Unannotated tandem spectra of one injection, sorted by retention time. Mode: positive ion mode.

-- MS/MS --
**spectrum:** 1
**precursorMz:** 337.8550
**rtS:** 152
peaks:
  [110.0718,100]
  [127.0855,49]
  [129.1029,55]
  [173.0917,56]
  [177.1077,44]
  [186.1282,39]
  [195.1172,57]
  [207.1321,47]
  [235.1233,83]
  [244.1308,64]
  [245.1167,54]
  [252.1364,59]
  [312.9110,39]
  [330.9268,40]

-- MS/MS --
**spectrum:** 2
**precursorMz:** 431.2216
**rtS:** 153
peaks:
  [126.0599,23]
  [129.1043,38]
  [130.0892,31]
  [172.0616,26]
  [186.0672,22]
  [201.1252,97]
  [203.1048,100]
  [228.1075,24]
  [276.8912,27]
  [330.1344,28]
  [386.8736,26]
  [389.1866,25]
  [404.1330,23]
  [409.8987,23]

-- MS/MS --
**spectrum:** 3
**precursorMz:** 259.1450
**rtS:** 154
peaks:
  [110.0719,67]
  [112.0880,52]
  [120.0829,44]
  [130.0648,100]
  [132.0814,66]
  [133.9759,78]
  [142.0666,47]
  [142.9859,46]
  [144.0810,53]
  [148.0943,54]
  [157.0974,50]
  [183.0946,42]
  [200.9296,50]
  [236.9507,92]

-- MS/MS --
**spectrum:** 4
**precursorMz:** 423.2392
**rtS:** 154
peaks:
  [98.0641,55]
  [102.0558,37]
  [113.0707,47]
  [126.0561,54]
  [129.1022,95]
  [167.1209,38]
  [186.1279,74]
  [227.1077,42]
  [235.1505,58]
  [326.1844,100]
  [326.6879,41]
  [331.2167,46]
  [374.7171,78]
  [375.2131,58]

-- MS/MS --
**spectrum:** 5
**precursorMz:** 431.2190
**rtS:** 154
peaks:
  [129.1024,33]
  [145.0965,22]
  [147.0793,24]
  [147.1130,21]
  [173.0930,52]
  [200.1428,23]
  [201.1241,32]
  [203.1040,100]
  [204.1105,20]
  [215.1430,19]
  [233.1528,23]
  [243.1393,27]
  [302.1403,27]
  [321.1795,20]

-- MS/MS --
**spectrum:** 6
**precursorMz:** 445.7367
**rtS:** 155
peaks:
  [129.1038,76]
  [132.1035,100]
  [136.0695,48]
  [154.0553,50]
  [159.0770,53]
  [173.1291,44]
  [186.1242,47]
  [189.0905,54]
  [199.0760,48]
  [243.1326,54]
  [316.1483,51]
  [331.2238,50]
  [345.1883,52]
  [372.1704,56]

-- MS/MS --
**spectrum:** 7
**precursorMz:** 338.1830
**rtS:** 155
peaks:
  [110.0732,63]
  [120.0801,28]
  [127.0883,63]
  [129.1043,100]
  [155.0830,30]
  [207.1242,28]
  [216.1005,26]
  [235.1233,97]
  [245.1143,64]
  [246.1261,27]
  [276.8998,27]
  [283.1775,40]
  [288.1928,24]
  [296.9208,24]

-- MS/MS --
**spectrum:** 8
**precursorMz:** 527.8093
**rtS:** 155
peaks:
  [129.1307,62]
  [186.1269,100]
  [229.1543,94]
  [379.8673,65]
  [380.0070,55]
  [394.8450,58]
  [400.0903,53]
  [420.2215,56]
  [426.8238,53]
  [478.4510,52]
  [491.7983,51]
  [507.2248,60]
  [514.6100,58]
  [517.2274,55]

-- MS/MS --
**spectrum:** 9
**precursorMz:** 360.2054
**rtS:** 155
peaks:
  [110.0702,20]
  [129.1037,78]
  [139.0889,20]
  [141.1024,21]
  [169.0957,20]
  [185.0933,67]
  [186.1231,22]
  [212.1011,19]
  [213.0908,57]
  [214.1387,20]
  [244.1681,100]
  [249.1023,21]
  [254.1613,30]
  [284.1462,20]

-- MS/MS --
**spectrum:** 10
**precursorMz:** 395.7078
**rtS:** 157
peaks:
  [114.0556,58]
  [116.0706,80]
  [120.0816,80]
  [129.1048,100]
  [132.1037,85]
  [136.0626,70]
  [226.1602,75]
  [231.1021,57]
  [245.1665,54]
  [249.1319,84]
  [272.1618,60]
  [307.1668,56]
  [309.1263,55]
  [382.1476,56]

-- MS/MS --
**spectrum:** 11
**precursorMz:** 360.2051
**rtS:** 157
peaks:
  [110.0738,55]
  [120.0827,27]
  [129.1045,81]
  [141.1034,46]
  [169.0987,39]
  [171.1152,25]
  [185.0944,42]
  [200.1448,28]
  [213.0912,73]
  [240.1389,30]
  [244.1685,100]
  [254.1686,28]
  [297.1891,27]
  [338.9088,31]

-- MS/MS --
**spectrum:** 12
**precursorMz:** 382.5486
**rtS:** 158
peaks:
  [129.1059,44]
  [130.0489,26]
  [147.1159,32]
  [155.0819,63]
  [173.0950,88]
  [183.0779,26]
  [183.1507,38]
  [211.1473,35]
  [240.1392,33]
  [244.1691,100]
  [285.1754,37]
  [325.1918,100]
  [341.1882,50]
  [358.2134,55]

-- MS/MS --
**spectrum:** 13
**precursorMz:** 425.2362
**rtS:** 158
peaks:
  [112.0524,58]
  [116.0700,40]
  [126.0561,40]
  [129.1030,83]
  [136.0630,100]
  [147.1191,33]
  [152.0594,45]
  [156.0837,32]
  [192.0772,42]
  [217.0909,33]
  [237.1323,38]
  [332.0819,40]
  [341.1967,33]
  [397.7133,40]

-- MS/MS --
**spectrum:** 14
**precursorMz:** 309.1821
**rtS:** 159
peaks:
  [103.0575,19]
  [115.0884,15]
  [118.0878,8]
  [120.0821,100]
  [129.1036,82]
  [139.0845,8]
  [183.1122,8]
  [197.1321,9]
  [208.1473,8]
  [215.1427,7]
  [226.1566,21]
  [227.1658,7]
  [240.1365,10]
  [262.1464,8]

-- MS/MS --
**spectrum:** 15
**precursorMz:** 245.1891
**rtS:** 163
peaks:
  [110.0743,81]
  [119.0521,64]
  [127.0921,53]
  [129.1034,100]
  [139.0868,54]
  [146.0631,64]
  [152.1469,56]
  [155.0673,61]
  [163.0154,53]
  [189.0489,55]
  [190.0545,56]
  [194.0509,53]
  [221.9309,57]
  [232.9270,54]

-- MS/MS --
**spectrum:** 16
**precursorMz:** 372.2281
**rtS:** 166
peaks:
  [120.0864,23]
  [129.1039,100]
  [130.0824,23]
  [131.1126,26]
  [141.0669,26]
  [148.0618,28]
  [156.0782,27]
  [158.0937,28]
  [185.1298,44]
  [200.1431,46]
  [201.1295,33]
  [228.1419,29]
  [266.1636,23]
  [354.1311,25]

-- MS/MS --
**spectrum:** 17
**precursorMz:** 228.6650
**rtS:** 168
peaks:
  [91.0545,25]
  [97.9919,35]
  [112.0761,32]
  [126.9934,23]
  [129.1050,100]
  [137.0044,24]
  [143.9960,23]
  [164.9265,26]
  [171.0090,23]
  [179.0704,23]
  [180.9315,32]
  [205.9523,27]
  [207.0276,23]
  [210.1619,24]

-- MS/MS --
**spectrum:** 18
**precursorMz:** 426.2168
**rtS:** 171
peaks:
  [110.0749,23]
  [129.1039,53]
  [136.0779,39]
  [147.1132,23]
  [173.1333,20]
  [199.0734,20]
  [203.1015,23]
  [215.1426,85]
  [217.0848,100]
  [229.1566,20]
  [244.1704,85]
  [245.0791,22]
  [265.1167,28]
  [412.2941,22]

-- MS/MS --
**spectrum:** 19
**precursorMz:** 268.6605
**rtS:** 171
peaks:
  [110.0747,30]
  [120.0797,62]
  [129.1029,100]
  [133.0867,21]
  [169.0596,24]
  [184.0664,19]
  [190.0573,18]
  [209.0802,18]
  [224.0618,23]
  [228.0955,18]
  [231.1021,20]
  [240.1353,18]
  [241.0395,18]
  [248.1170,18]

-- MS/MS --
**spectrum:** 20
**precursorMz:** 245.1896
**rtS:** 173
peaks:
  [86.0988,56]
  [107.0522,56]
  [111.0943,68]
  [120.0832,94]
  [122.0651,58]
  [129.1049,52]
  [132.1015,100]
  [151.0858,53]
  [159.0479,55]
  [169.0648,54]
  [182.9745,52]
  [184.1015,61]
  [211.1197,53]
  [229.0825,65]

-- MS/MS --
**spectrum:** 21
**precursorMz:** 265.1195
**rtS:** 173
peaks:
  [91.0583,28]
  [103.0555,36]
  [110.0718,50]
  [116.0726,35]
  [118.0121,23]
  [120.0825,100]
  [121.9926,25]
  [133.9836,27]
  [147.0426,24]
  [157.0812,23]
  [162.0664,25]
  [173.1310,26]
  [189.0654,24]
  [206.0180,23]

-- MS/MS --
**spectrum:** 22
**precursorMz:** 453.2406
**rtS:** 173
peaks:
  [120.0813,12]
  [129.1036,7]
  [136.0764,100]
  [137.0808,14]
  [173.1306,47]
  [174.1299,8]
  [183.1486,8]
  [187.1111,9]
  [201.1217,10]
  [203.1046,8]
  [215.1403,11]
  [253.1230,10]
  [254.1233,7]
  [268.1164,6]

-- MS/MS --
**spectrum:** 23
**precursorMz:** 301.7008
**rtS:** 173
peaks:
  [102.0572,28]
  [110.0721,40]
  [118.0858,28]
  [120.0805,36]
  [129.1039,100]
  [132.1035,39]
  [173.1302,94]
  [197.1286,30]
  [201.1267,27]
  [240.1358,33]
  [259.1175,27]
  [272.1325,27]
  [290.1143,35]
  [299.0917,28]

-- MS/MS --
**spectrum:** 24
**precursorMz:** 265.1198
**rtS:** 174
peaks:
  [103.0550,35]
  [109.9958,16]
  [110.0726,33]
  [116.0730,15]
  [120.0818,100]
  [121.0846,28]
  [129.1023,22]
  [134.9413,15]
  [139.0855,21]
  [140.0001,26]
  [185.0262,42]
  [190.0161,15]
  [208.0368,15]
  [242.0670,15]

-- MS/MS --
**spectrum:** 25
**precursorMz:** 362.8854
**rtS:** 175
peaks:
  [113.0702,52]
  [120.0830,68]
  [129.1036,100]
  [130.0885,38]
  [136.0790,42]
  [141.1008,41]
  [147.1166,51]
  [185.1310,47]
  [199.1782,79]
  [218.1516,41]
  [226.1143,41]
  [244.0915,41]
  [307.6861,42]
  [317.1612,40]

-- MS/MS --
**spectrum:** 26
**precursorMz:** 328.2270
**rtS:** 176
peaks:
  [102.0542,26]
  [110.0725,32]
  [114.0930,16]
  [115.0869,23]
  [120.0805,68]
  [127.0405,16]
  [129.1040,32]
  [136.0780,22]
  [156.0801,21]
  [197.1293,29]
  [204.0849,20]
  [215.1402,100]
  [253.0948,24]
  [326.1687,17]

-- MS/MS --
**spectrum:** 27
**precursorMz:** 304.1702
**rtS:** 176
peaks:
  [110.0731,49]
  [118.0699,30]
  [129.1035,52]
  [132.0798,26]
  [133.0339,16]
  [144.0804,17]
  [146.0611,100]
  [157.0613,23]
  [158.0930,20]
  [159.0937,33]
  [170.0593,18]
  [175.0874,16]
  [188.0717,64]
  [189.0776,21]

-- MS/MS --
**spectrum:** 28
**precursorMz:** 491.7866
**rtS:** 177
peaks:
  [136.0773,33]
  [185.1299,51]
  [185.1652,44]
  [186.1649,30]
  [211.1530,30]
  [215.1040,100]
  [215.1418,65]
  [217.1192,42]
  [278.1202,48]
  [281.1534,41]
  [310.1443,35]
  [326.1729,41]
  [362.1933,34]
  [454.2657,44]

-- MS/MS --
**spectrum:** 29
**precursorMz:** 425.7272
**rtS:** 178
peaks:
  [102.0542,87]
  [118.0865,80]
  [120.0797,100]
  [121.0870,92]
  [129.1034,97]
  [132.1035,69]
  [133.0652,61]
  [136.0750,62]
  [199.1833,68]
  [201.1264,62]
  [203.1017,73]
  [267.1422,71]
  [341.1570,70]
  [342.1532,79]

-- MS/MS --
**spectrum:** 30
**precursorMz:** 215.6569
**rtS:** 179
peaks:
  [113.0707,29]
  [125.0186,33]
  [127.0944,29]
  [128.9890,27]
  [129.1023,100]
  [130.1073,51]
  [142.0159,27]
  [147.1110,59]
  [164.0232,27]
  [173.0262,29]
  [176.9965,32]
  [193.0044,28]
  [197.0035,30]
  [201.9534,28]

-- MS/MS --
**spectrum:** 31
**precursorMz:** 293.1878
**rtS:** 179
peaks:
  [120.0813,34]
  [129.1037,32]
  [130.0865,25]
  [136.0732,30]
  [141.1051,29]
  [147.1134,32]
  [156.1057,27]
  [166.0883,26]
  [170.9669,24]
  [201.1261,26]
  [226.1201,25]
  [230.0685,24]
  [244.1680,100]
  [252.0827,25]

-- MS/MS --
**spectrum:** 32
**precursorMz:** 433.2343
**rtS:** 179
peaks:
  [101.0698,22]
  [110.0714,56]
  [112.0874,21]
  [120.0822,58]
  [129.1032,72]
  [144.0772,21]
  [152.0790,28]
  [156.0780,21]
  [167.0815,25]
  [173.1299,100]
  [187.1079,27]
  [201.1257,33]
  [231.0702,20]
  [240.1390,25]

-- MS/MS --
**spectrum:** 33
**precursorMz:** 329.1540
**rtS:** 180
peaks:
  [91.0526,12]
  [102.0576,13]
  [110.0717,17]
  [119.0512,16]
  [120.0823,27]
  [129.1013,23]
  [132.0843,10]
  [136.0770,100]
  [137.0821,9]
  [174.1370,14]
  [187.0734,12]
  [197.1628,10]
  [241.0580,14]
  [241.1322,11]

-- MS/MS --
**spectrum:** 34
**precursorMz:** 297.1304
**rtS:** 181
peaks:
  [103.0553,42]
  [110.0695,57]
  [119.0521,33]
  [120.0816,100]
  [121.0921,29]
  [129.1041,35]
  [136.0750,33]
  [143.0042,30]
  [159.0931,29]
  [167.0909,32]
  [174.1249,31]
  [242.0417,44]
  [248.0951,48]
  [251.0347,46]

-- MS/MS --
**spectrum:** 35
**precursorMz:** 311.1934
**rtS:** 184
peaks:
  [110.0727,69]
  [129.1021,12]
  [138.0693,12]
  [157.1350,63]
  [162.1057,22]
  [166.0623,39]
  [181.1108,25]
  [207.1267,35]
  [209.1038,45]
  [210.1102,12]
  [235.1229,100]
  [236.1246,25]
  [237.1048,11]
  [306.1554,15]

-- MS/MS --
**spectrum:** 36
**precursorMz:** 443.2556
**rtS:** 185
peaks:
  [102.0546,18]
  [115.0570,16]
  [120.0817,46]
  [129.1026,34]
  [131.1189,17]
  [155.1190,19]
  [157.0604,17]
  [159.0910,24]
  [170.0626,17]
  [173.1301,22]
  [187.1102,58]
  [215.1413,44]
  [229.1567,100]
  [230.1662,19]

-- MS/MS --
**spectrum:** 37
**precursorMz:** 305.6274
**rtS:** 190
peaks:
  [120.0828,57]
  [129.1034,84]
  [132.1012,69]
  [159.0921,67]
  [169.1372,64]
  [172.0795,78]
  [213.1065,98]
  [253.0850,58]
  [259.1159,100]
  [269.0443,54]
  [271.1119,54]
  [285.1150,82]
  [297.0697,63]
  [303.1305,63]

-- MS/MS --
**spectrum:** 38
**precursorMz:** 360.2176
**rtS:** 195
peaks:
  [120.0817,68]
  [129.1041,80]
  [130.0869,28]
  [132.1046,33]
  [143.1196,30]
  [156.1028,35]
  [159.0931,27]
  [166.0968,28]
  [185.1052,29]
  [201.1266,100]
  [213.1197,38]
  [215.1414,31]
  [254.1651,43]
  [284.1309,42]

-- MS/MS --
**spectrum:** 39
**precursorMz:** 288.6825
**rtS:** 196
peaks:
  [110.0748,100]
  [116.0731,75]
  [120.0825,100]
  [132.1027,39]
  [136.0817,57]
  [174.1012,35]
  [178.1315,49]
  [182.0845,37]
  [199.1098,35]
  [219.0408,46]
  [223.1569,90]
  [225.8917,35]
  [237.0854,36]
  [251.1536,52]

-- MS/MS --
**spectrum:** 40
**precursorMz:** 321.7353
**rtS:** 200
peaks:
  [129.1037,25]
  [130.0877,19]
  [143.1196,100]
  [144.1227,10]
  [147.1149,54]
  [148.1171,7]
  [171.1142,9]
  [185.1671,49]
  [190.0655,6]
  [199.1826,55]
  [227.1780,53]
  [228.1776,7]
  [246.1843,50]
  [247.1846,11]

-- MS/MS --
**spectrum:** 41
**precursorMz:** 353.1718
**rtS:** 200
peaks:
  [102.0560,20]
  [110.0722,28]
  [113.0727,12]
  [115.0892,12]
  [120.0820,100]
  [136.0765,14]
  [190.0965,17]
  [195.0960,13]
  [224.1184,14]
  [260.1263,28]
  [314.1411,15]
  [316.1364,25]
  [326.1420,16]
  [351.1946,13]

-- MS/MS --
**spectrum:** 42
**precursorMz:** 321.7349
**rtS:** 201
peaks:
  [120.0811,83]
  [130.0862,42]
  [136.0794,59]
  [143.1192,100]
  [147.1131,96]
  [170.0573,32]
  [199.1848,75]
  [225.1005,32]
  [227.1817,53]
  [246.1814,75]
  [261.0529,41]
  [268.1066,36]
  [275.1335,32]
  [297.1246,29]

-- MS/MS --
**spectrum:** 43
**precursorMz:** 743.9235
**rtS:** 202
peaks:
  [132.1012,60]
  [386.2084,86]
  [433.6640,84]
  [500.2789,62]
  [542.2865,61]
  [561.6526,74]
  [562.1951,65]
  [607.4321,73]
  [616.5254,70]
  [741.2560,87]
  [741.3965,100]
  [742.0627,83]
  [742.3672,71]
  [742.4226,77]

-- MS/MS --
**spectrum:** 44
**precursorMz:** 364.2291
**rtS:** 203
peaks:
  [120.0820,68]
  [129.1039,75]
  [156.0781,67]
  [166.0882,36]
  [173.1292,100]
  [215.0846,46]
  [235.1239,60]
  [262.1227,38]
  [284.1240,42]
  [292.1711,41]
  [305.1519,35]
  [327.1430,38]
  [333.1539,40]
  [336.2183,41]

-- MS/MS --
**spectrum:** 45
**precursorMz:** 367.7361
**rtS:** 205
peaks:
  [120.0824,14]
  [129.1041,10]
  [157.1356,100]
  [166.0612,19]
  [181.1103,11]
  [185.1333,10]
  [207.1254,9]
  [209.1042,14]
  [224.0685,13]
  [235.1215,99]
  [236.1218,14]
  [306.1601,32]
  [322.1920,15]
  [350.1850,17]

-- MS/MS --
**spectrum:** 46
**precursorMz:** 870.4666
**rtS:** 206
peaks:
  [204.0875,17]
  [381.1499,16]
  [398.1770,36]
  [416.2045,17]
  [459.2070,17]
  [497.2425,21]
  [611.3087,21]
  [622.2876,31]
  [628.3403,100]
  [640.3047,79]
  [641.2963,18]
  [721.3644,31]
  [722.3708,21]
  [870.4708,79]

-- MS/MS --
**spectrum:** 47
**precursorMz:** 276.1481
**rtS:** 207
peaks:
  [103.0547,44]
  [116.0528,35]
  [120.0812,100]
  [152.9609,35]
  [155.0797,34]
  [183.1151,67]
  [193.1205,30]
  [194.9084,47]
  [195.9109,38]
  [201.1256,81]
  [208.0971,32]
  [230.9297,45]
  [230.9569,47]
  [258.9734,31]

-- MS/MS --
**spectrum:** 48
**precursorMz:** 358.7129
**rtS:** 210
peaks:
  [113.0735,14]
  [120.0818,18]
  [129.1023,16]
  [132.0967,15]
  [173.1296,100]
  [185.1056,16]
  [199.1800,13]
  [237.1339,13]
  [254.1648,20]
  [259.1570,18]
  [263.1413,15]
  [299.9029,13]
  [332.1335,14]
  [338.9121,11]

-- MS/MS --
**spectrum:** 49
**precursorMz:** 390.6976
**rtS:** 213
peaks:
  [102.0570,39]
  [120.0798,53]
  [129.1022,59]
  [141.1043,33]
  [170.0573,31]
  [173.0934,32]
  [187.1093,34]
  [272.1187,28]
  [304.0877,27]
  [324.1794,100]
  [333.6878,62]
  [347.1898,26]
  [365.0537,28]
  [378.6503,38]

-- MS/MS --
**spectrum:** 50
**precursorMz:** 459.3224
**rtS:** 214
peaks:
  [110.0722,26]
  [120.0821,61]
  [129.1033,63]
  [132.1025,34]
  [141.1019,26]
  [143.1239,29]
  [187.1440,39]
  [199.1824,100]
  [215.1396,62]
  [225.1021,37]
  [227.1768,27]
  [233.1502,66]
  [243.1327,26]
  [328.2258,27]

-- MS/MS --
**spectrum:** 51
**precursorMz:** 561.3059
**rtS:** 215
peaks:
  [116.0750,31]
  [120.0800,36]
  [129.1033,41]
  [130.0492,32]
  [136.0791,42]
  [171.1153,100]
  [189.0918,28]
  [195.1142,28]
  [205.1033,34]
  [248.1407,33]
  [270.1273,28]
  [299.1772,35]
  [379.1998,29]
  [416.6634,30]

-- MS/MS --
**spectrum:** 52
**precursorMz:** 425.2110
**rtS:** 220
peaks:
  [120.0808,43]
  [132.1077,43]
  [136.0774,46]
  [157.1391,54]
  [166.0891,42]
  [197.1307,100]
  [203.1405,88]
  [217.1011,45]
  [225.1260,94]
  [289.1228,59]
  [296.1624,65]
  [358.1680,43]
  [368.6701,87]
  [425.2061,47]

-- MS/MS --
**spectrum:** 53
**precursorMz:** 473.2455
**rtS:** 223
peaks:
  [120.0822,30]
  [129.0998,9]
  [132.1035,18]
  [136.0781,14]
  [159.1085,13]
  [201.1245,17]
  [215.1416,100]
  [216.1466,23]
  [218.0786,10]
  [229.1501,11]
  [231.1163,19]
  [232.1179,10]
  [240.1377,12]
  [259.1115,9]

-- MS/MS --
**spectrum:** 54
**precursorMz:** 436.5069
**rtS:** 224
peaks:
  [115.0879,40]
  [129.1015,100]
  [157.1365,43]
  [233.1427,50]
  [243.1576,49]
  [298.1393,45]
  [324.1949,43]
  [329.6573,39]
  [342.7214,44]
  [369.1595,51]
  [386.1808,83]
  [387.2103,38]
  [397.6618,39]
  [408.0514,46]

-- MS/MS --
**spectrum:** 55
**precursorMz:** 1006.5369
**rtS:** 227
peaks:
  [229.1608,49]
  [538.3220,52]
  [539.2598,48]
  [562.3132,48]
  [601.3651,43]
  [649.3278,44]
  [708.3698,53]
  [721.8663,44]
  [795.9293,42]
  [889.9503,57]
  [902.5635,63]
  [944.0045,100]
  [960.4366,44]
  [977.5848,49]

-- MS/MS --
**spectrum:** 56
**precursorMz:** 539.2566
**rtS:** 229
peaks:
  [120.0820,27]
  [121.0833,7]
  [173.1304,28]
  [186.0906,8]
  [201.1243,14]
  [231.1149,8]
  [249.1253,23]
  [250.1317,6]
  [255.1102,8]
  [263.1430,100]
  [264.1444,22]
  [265.1467,7]
  [277.1192,7]
  [404.4972,6]

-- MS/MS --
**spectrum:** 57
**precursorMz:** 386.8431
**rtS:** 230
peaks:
  [120.0822,60]
  [136.0742,68]
  [137.0836,74]
  [159.0950,56]
  [165.0597,43]
  [201.1268,82]
  [223.1078,100]
  [229.1548,44]
  [231.1203,51]
  [274.9474,43]
  [326.0933,74]
  [326.1340,64]
  [335.6501,74]
  [370.8881,53]

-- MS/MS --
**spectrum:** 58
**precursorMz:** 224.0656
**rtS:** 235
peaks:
  [96.9369,9]
  [101.0233,10]
  [101.9517,24]
  [116.9357,11]
  [120.0793,8]
  [122.9448,8]
  [127.0360,100]
  [134.9436,12]
  [138.9611,12]
  [142.0539,9]
  [156.9815,9]
  [160.9056,8]
  [161.9677,8]
  [176.9829,14]

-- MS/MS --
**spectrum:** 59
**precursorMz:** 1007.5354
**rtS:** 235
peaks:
  [263.1407,50]
  [268.1425,23]
  [388.1064,26]
  [585.3110,100]
  [586.3127,24]
  [605.3640,23]
  [616.1697,23]
  [644.0148,88]
  [645.0184,44]
  [697.3478,23]
  [736.8511,29]
  [886.9249,27]
  [943.1346,30]
  [944.0075,44]

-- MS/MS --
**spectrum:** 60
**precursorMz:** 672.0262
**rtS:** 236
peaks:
  [212.1457,12]
  [263.1426,100]
  [264.1438,15]
  [303.1226,12]
  [304.1303,17]
  [323.1766,43]
  [324.1787,13]
  [394.2046,13]
  [448.7321,17]
  [458.2427,11]
  [497.2500,16]
  [579.3104,15]
  [580.3109,22]
  [669.8077,13]

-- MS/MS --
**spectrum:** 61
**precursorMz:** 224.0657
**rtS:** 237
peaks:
  [101.9496,50]
  [116.9788,55]
  [127.0392,100]
  [140.9628,58]
  [152.0610,52]
  [158.9707,48]
  [174.9854,84]
  [176.9820,90]
  [178.9293,52]
  [179.0944,50]
  [182.9099,46]
  [188.9751,45]
  [194.9085,47]
  [210.1405,61]

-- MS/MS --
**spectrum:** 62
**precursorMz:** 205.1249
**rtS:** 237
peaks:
  [97.9605,18]
  [97.9912,20]
  [105.0719,51]
  [107.0508,81]
  [115.0132,16]
  [115.0550,65]
  [116.0634,27]
  [117.0720,100]
  [118.0986,16]
  [129.0701,31]
  [131.9663,17]
  [132.0870,16]
  [145.9534,16]
  [159.1126,16]

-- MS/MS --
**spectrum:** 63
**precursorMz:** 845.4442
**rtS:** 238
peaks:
  [204.0912,46]
  [245.0855,52]
  [275.0926,42]
  [330.2176,45]
  [415.2622,100]
  [416.2613,46]
  [538.7469,42]
  [562.3369,80]
  [611.8202,50]
  [705.2870,52]
  [707.5966,48]
  [753.8629,44]
  [787.4073,75]
  [824.3427,43]

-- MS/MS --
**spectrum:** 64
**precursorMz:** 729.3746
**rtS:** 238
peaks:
  [127.0877,23]
  [155.0821,35]
  [263.1419,100]
  [401.1340,25]
  [511.3331,24]
  [568.7640,29]
  [570.3063,32]
  [585.3161,31]
  [598.2949,24]
  [601.7410,24]
  [702.4550,27]
  [710.8828,39]
  [727.3376,24]
  [729.3777,52]

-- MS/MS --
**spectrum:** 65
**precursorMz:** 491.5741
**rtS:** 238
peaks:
  [120.0841,100]
  [127.0866,40]
  [132.1030,100]
  [136.0748,62]
  [155.0821,64]
  [201.1293,43]
  [215.1394,33]
  [218.1404,58]
  [233.1317,47]
  [259.1207,30]
  [263.1420,60]
  [336.8362,33]
  [352.6992,37]
  [428.2558,33]

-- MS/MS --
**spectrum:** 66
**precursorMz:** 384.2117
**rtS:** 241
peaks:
  [120.0825,26]
  [130.0710,26]
  [132.0829,82]
  [159.0950,50]
  [170.0607,100]
  [187.0900,20]
  [255.1532,39]
  [272.1782,29]
  [295.1485,20]
  [297.9038,31]
  [302.0989,20]
  [354.7017,25]
  [355.1647,46]
  [356.1725,31]

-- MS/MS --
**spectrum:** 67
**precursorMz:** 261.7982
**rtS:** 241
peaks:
  [107.9577,34]
  [130.0679,100]
  [132.0805,100]
  [157.0663,29]
  [170.0617,66]
  [200.9330,91]
  [202.9133,31]
  [206.0780,31]
  [213.0740,31]
  [218.9380,64]
  [226.9218,34]
  [232.1077,57]
  [236.9509,65]
  [255.9620,33]

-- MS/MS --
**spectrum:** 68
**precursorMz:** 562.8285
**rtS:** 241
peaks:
  [118.0889,31]
  [136.0773,25]
  [143.1185,21]
  [171.1498,29]
  [199.1453,46]
  [227.1056,77]
  [229.1212,28]
  [229.1518,40]
  [263.1428,24]
  [318.1895,31]
  [326.1776,44]
  [336.1973,24]
  [344.1876,100]
  [345.1935,33]

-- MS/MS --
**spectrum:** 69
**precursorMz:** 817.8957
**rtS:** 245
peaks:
  [131.0762,43]
  [168.0803,43]
  [187.1460,69]
  [215.1390,100]
  [216.1432,86]
  [228.1406,41]
  [242.1129,39]
  [263.1407,40]
  [368.3809,41]
  [469.9007,45]
  [499.6992,41]
  [587.3240,42]
  [700.2413,44]
  [730.7322,42]

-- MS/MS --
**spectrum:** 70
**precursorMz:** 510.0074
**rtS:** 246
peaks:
  [103.0720,79]
  [120.0815,74]
  [159.1157,75]
  [177.1157,84]
  [329.1083,100]
  [346.1740,74]
  [370.8909,78]
  [406.7418,100]
  [414.5010,91]
  [449.2015,88]
  [452.2183,91]
  [464.6865,87]
  [480.2462,85]
  [486.7359,80]

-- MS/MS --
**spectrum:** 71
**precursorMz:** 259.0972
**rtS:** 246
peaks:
  [115.9671,53]
  [122.0611,19]
  [124.9714,22]
  [133.9792,100]
  [160.9409,22]
  [164.9721,20]
  [182.9390,23]
  [200.9279,47]
  [216.9443,21]
  [218.9393,70]
  [230.9316,21]
  [236.9506,56]
  [250.0865,19]
  [252.9542,27]

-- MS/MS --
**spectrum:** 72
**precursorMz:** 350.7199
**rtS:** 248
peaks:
  [84.0484,18]
  [118.0892,29]
  [131.1468,18]
  [196.1469,25]
  [197.1348,25]
  [201.1252,100]
  [202.1286,45]
  [229.1226,50]
  [242.1560,60]
  [244.1579,25]
  [265.0813,20]
  [299.1280,20]
  [342.2021,42]
  [346.1591,21]

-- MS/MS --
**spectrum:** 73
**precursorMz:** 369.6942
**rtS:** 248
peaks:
  [256.0894,27]
  [260.9082,42]
  [263.1435,27]
  [290.9002,29]
  [294.1783,26]
  [297.1576,40]
  [299.1004,28]
  [312.1766,41]
  [320.1570,100]
  [320.6628,36]
  [321.9055,29]
  [329.9095,27]
  [336.8888,35]
  [339.6962,28]

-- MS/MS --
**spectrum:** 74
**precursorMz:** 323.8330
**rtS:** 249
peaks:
  [120.0771,66]
  [130.0685,99]
  [159.1141,96]
  [170.0639,74]
  [238.0947,70]
  [241.1137,73]
  [245.1385,71]
  [247.8726,68]
  [255.0808,83]
  [256.1085,100]
  [257.9367,76]
  [285.1079,67]
  [294.9331,71]
  [299.9133,67]

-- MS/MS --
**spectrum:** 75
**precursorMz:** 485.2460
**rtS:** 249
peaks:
  [120.0793,20]
  [229.1223,18]
  [231.1112,28]
  [330.9288,20]
  [354.1734,16]
  [357.8308,20]
  [363.1170,17]
  [363.1512,28]
  [410.8472,17]
  [414.6671,15]
  [428.3465,16]
  [428.6994,82]
  [429.1994,25]
  [485.2457,100]

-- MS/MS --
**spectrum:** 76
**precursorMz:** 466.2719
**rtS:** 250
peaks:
  [159.1153,61]
  [169.0855,59]
  [245.1895,96]
  [308.9064,63]
  [354.1472,60]
  [372.8905,75]
  [388.9054,73]
  [389.9059,69]
  [399.6606,61]
  [410.2050,100]
  [410.6929,59]
  [411.2012,90]
  [421.4341,71]
  [426.1580,65]

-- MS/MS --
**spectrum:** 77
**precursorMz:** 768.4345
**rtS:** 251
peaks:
  [226.1699,70]
  [229.1186,76]
  [277.1289,69]
  [295.1325,100]
  [312.6851,52]
  [316.1788,52]
  [375.2114,68]
  [376.2052,88]
  [474.2307,52]
  [571.8391,52]
  [656.6256,58]
  [705.7820,52]
  [754.4313,53]
  [768.4363,79]

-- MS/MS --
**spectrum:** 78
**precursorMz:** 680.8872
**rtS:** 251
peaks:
  [131.1149,17]
  [189.0927,21]
  [217.0864,24]
  [229.1566,100]
  [230.1643,25]
  [293.1790,16]
  [342.2379,17]
  [371.6541,17]
  [401.2057,25]
  [525.8401,17]
  [557.3218,17]
  [589.3128,19]
  [678.7169,17]
  [679.3159,24]

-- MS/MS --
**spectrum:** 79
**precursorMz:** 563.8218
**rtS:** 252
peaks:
  [136.0760,98]
  [159.0874,69]
  [312.1539,72]
  [351.7076,100]
  [352.8824,88]
  [354.1809,83]
  [388.9007,98]
  [389.9008,89]
  [393.2372,69]
  [407.9026,77]
  [458.1543,82]
  [464.3262,68]
  [478.8603,74]
  [508.0172,74]

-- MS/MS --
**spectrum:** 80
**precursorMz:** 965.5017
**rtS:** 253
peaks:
  [116.0743,50]
  [163.0561,57]
  [230.1138,56]
  [411.1859,50]
  [458.2493,100]
  [489.7482,70]
  [496.1686,50]
  [524.7636,62]
  [582.2802,58]
  [594.8334,57]
  [742.4152,52]
  [751.3787,56]
  [879.0005,58]
  [885.6926,52]

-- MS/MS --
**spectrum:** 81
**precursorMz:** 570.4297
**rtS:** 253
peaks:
  [120.0815,58]
  [129.1013,42]
  [141.1019,39]
  [185.1612,51]
  [196.1497,40]
  [199.1789,75]
  [201.1237,58]
  [213.1602,52]
  [227.1769,100]
  [245.1229,54]
  [340.2614,49]
  [388.4214,40]
  [432.8686,40]
  [507.2370,41]

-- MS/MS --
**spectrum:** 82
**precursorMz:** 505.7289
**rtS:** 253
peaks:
  [142.0681,32]
  [183.1145,32]
  [215.1233,35]
  [293.1926,38]
  [344.1588,31]
  [359.6553,32]
  [370.1860,31]
  [370.7108,35]
  [385.6728,40]
  [388.8918,37]
  [427.2042,56]
  [433.1879,36]
  [456.2036,98]
  [505.7289,100]

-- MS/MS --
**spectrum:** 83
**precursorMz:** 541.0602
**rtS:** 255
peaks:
  [231.1697,25]
  [242.1872,36]
  [355.6919,25]
  [433.4982,29]
  [442.4877,27]
  [451.4981,52]
  [480.4851,45]
  [489.4794,24]
  [498.4977,100]
  [499.0023,28]
  [499.1521,24]
  [507.4999,75]
  [507.8513,24]
  [508.0171,54]

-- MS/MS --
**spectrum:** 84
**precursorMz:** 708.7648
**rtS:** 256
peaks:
  [136.0765,75]
  [201.1210,100]
  [206.0981,87]
  [347.2301,81]
  [419.7280,78]
  [482.2546,86]
  [520.3143,76]
  [543.3113,81]
  [623.0408,82]
  [623.3240,75]
  [642.3331,81]
  [647.0984,75]
  [664.0565,80]
  [673.7745,73]

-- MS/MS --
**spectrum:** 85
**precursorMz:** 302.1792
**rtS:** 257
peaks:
  [158.0981,11]
  [159.0681,26]
  [172.0781,41]
  [173.0797,19]
  [183.0552,12]
  [187.0648,10]
  [198.0889,11]
  [199.9334,12]
  [233.9091,10]
  [248.9516,13]
  [256.1733,22]
  [260.9196,12]
  [284.1671,100]
  [285.1687,17]

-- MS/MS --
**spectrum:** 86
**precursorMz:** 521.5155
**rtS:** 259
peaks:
  [120.0868,63]
  [290.9002,80]
  [377.8066,70]
  [395.4845,80]
  [395.8502,69]
  [413.6627,71]
  [414.8576,66]
  [420.7847,66]
  [424.4784,75]
  [428.8574,66]
  [440.1743,74]
  [455.3640,73]
  [459.8555,65]
  [498.4993,100]

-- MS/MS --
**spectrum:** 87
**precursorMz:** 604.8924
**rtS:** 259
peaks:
  [129.1036,42]
  [203.0976,30]
  [229.1546,100]
  [340.0544,29]
  [374.2470,34]
  [413.2504,30]
  [475.6647,28]
  [481.3110,30]
  [513.8428,30]
  [551.8102,29]
  [570.6974,37]
  [581.8538,29]
  [602.3564,33]
  [602.8481,47]

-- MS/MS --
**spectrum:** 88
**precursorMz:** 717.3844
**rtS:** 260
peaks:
  [132.1012,19]
  [232.1713,21]
  [277.1463,19]
  [292.1643,22]
  [449.8683,19]
  [497.7658,20]
  [531.2895,23]
  [573.8158,19]
  [576.2067,19]
  [618.3123,100]
  [618.8138,62]
  [619.3181,41]
  [619.8160,43]
  [637.3442,22]

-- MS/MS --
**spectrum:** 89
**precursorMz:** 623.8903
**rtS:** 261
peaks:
  [187.1432,16]
  [201.1199,7]
  [247.1124,11]
  [429.8388,9]
  [456.2351,7]
  [456.8517,7]
  [460.3208,7]
  [471.8311,8]
  [509.8221,8]
  [516.8473,7]
  [567.0566,8]
  [585.0497,7]
  [622.0362,100]
  [622.1182,8]

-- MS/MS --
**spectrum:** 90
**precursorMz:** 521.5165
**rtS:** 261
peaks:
  [229.1307,63]
  [301.9191,51]
  [386.4720,100]
  [395.4780,56]
  [406.3927,52]
  [422.9062,53]
  [442.4892,86]
  [443.8773,53]
  [451.4977,94]
  [451.8967,57]
  [452.0575,59]
  [498.4799,53]
  [498.5078,59]
  [507.4972,63]

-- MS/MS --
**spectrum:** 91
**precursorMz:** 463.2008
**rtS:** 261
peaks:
  [173.1299,100]
  [327.1690,83]
  [327.6693,53]
  [384.6762,74]
  [385.6963,67]
  [386.6818,52]
  [388.8982,71]
  [391.7389,53]
  [392.6690,50]
  [395.8422,56]
  [406.1601,65]
  [431.7059,51]
  [432.0740,50]
  [456.2096,52]

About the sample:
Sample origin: Homo sapiens
MS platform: maXis
Study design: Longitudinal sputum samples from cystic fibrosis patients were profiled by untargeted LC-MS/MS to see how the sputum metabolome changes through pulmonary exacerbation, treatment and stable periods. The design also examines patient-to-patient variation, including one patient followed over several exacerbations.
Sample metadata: material: sputum; method: Bruker maXis qTOF, positive mode, LC-MS/MS; extract: ethyl acetate then methanol; clinical group: cystic fibrosis
Study: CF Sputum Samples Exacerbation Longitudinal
